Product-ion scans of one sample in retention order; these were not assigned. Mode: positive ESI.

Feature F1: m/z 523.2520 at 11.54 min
# STRONG, over 15%
523.2516
# WEAK, up to 15%
521.2366

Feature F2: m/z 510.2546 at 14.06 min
# STRONG, over 15%
451.1858,104.1071,452.1893

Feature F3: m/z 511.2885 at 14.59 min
# STRONG, over 15%
511.2880
# WEAK, up to 15%
184.0737

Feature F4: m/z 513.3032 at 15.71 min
# STRONG, over 15%
513.3028
# WEAK, up to 15%
184.0737,104.1067,86.0960,124.9995

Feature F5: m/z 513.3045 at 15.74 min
# STRONG, over 15%
513.3030
# WEAK, up to 15%
184.0742,104.1073

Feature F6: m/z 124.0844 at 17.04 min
# STRONG, over 15%
124.0870,122.0964
# WEAK, up to 15%
83.0605

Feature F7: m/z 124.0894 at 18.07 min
# STRONG, over 15%
124.0870,122.0965
# WEAK, up to 15%
83.0605

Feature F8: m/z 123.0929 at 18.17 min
# STRONG, over 15%
123.0916
# WEAK, up to 15%
83.0607,106.0657

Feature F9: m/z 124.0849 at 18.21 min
# STRONG, over 15%
124.0873,122.0969
# WEAK, up to 15%
83.0609

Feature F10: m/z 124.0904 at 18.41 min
# STRONG, over 15%
124.0870,122.0964
# WEAK, up to 15%
83.0607

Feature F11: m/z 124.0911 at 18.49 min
# STRONG, over 15%
124.0873,122.0970
# WEAK, up to 15%
83.0606

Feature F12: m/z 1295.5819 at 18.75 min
# STRONG, over 15%
659.2869,660.2896,1295.5826
# WEAK, up to 15%
977.9389,977.4350,661.2928,978.4409

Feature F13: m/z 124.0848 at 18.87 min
# STRONG, over 15%
124.0868,122.0966
# WEAK, up to 15%
83.0606

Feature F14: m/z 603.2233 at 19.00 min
# STRONG, over 15%
603.2224,527.2078,483.1801,455.1853,499.2105
# WEAK, up to 15%
484.1859,469.1640,498.2035,441.1691,456.1911,482.1695,528.2089,468.1561,544.2059,470.1698,497.1956,413.1746,467.1509

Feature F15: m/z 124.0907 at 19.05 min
# STRONG, over 15%
124.0872,122.0965
# WEAK, up to 15%
83.0606

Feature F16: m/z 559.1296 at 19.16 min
# STRONG, over 15%
559.1306
# WEAK, up to 15%
288.9216

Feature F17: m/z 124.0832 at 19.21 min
# STRONG, over 15%
124.0867,122.0961
# WEAK, up to 15%
83.0601,106.0648

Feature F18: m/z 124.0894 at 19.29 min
# STRONG, over 15%
124.0868,122.0961
# WEAK, up to 15%
83.0600

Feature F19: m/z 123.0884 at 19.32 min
# STRONG, over 15%
123.0914,106.0650,83.0605
# WEAK, up to 15%
77.0385

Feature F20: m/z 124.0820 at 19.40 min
# STRONG, over 15%
122.0965
# WEAK, up to 15%
83.0603

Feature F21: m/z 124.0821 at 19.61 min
# STRONG, over 15%
122.0964
# WEAK, up to 15%
79.0544,83.0609

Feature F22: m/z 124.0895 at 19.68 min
# STRONG, over 15%
124.0872,122.0965
# WEAK, up to 15%
106.0648,83.0603

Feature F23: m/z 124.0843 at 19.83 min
# STRONG, over 15%
124.0873,122.0965
# WEAK, up to 15%
83.0608,79.0545

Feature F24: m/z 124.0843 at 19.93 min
# STRONG, over 15%
124.0870,122.0965
# WEAK, up to 15%
83.0606,106.0650

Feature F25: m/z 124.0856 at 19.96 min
# STRONG, over 15%
124.0871,122.0965
# WEAK, up to 15%
83.0602,106.0658

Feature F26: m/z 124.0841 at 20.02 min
# STRONG, over 15%
124.0871,122.0965
# WEAK, up to 15%
83.0605

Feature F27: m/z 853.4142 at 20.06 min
# STRONG, over 15%
853.4119
# WEAK, up to 15%
575.1880,329.0265,270.9857,783.4265,198.9647

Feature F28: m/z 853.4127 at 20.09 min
# STRONG, over 15%
853.4134
# WEAK, up to 15%
329.0278,575.1884,270.9858,605.2368,286.9809,198.9653

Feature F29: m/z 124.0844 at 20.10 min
# STRONG, over 15%
124.0873,122.0966
# WEAK, up to 15%
106.0656,83.0607

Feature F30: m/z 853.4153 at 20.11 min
# STRONG, over 15%
853.4135
# WEAK, up to 15%
329.0286,575.1885,270.9861,286.9807,168.9543,198.9642

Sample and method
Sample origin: Pseudo-nitzschia multistriata
Acquired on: Bruker Daltonics maXis series
Study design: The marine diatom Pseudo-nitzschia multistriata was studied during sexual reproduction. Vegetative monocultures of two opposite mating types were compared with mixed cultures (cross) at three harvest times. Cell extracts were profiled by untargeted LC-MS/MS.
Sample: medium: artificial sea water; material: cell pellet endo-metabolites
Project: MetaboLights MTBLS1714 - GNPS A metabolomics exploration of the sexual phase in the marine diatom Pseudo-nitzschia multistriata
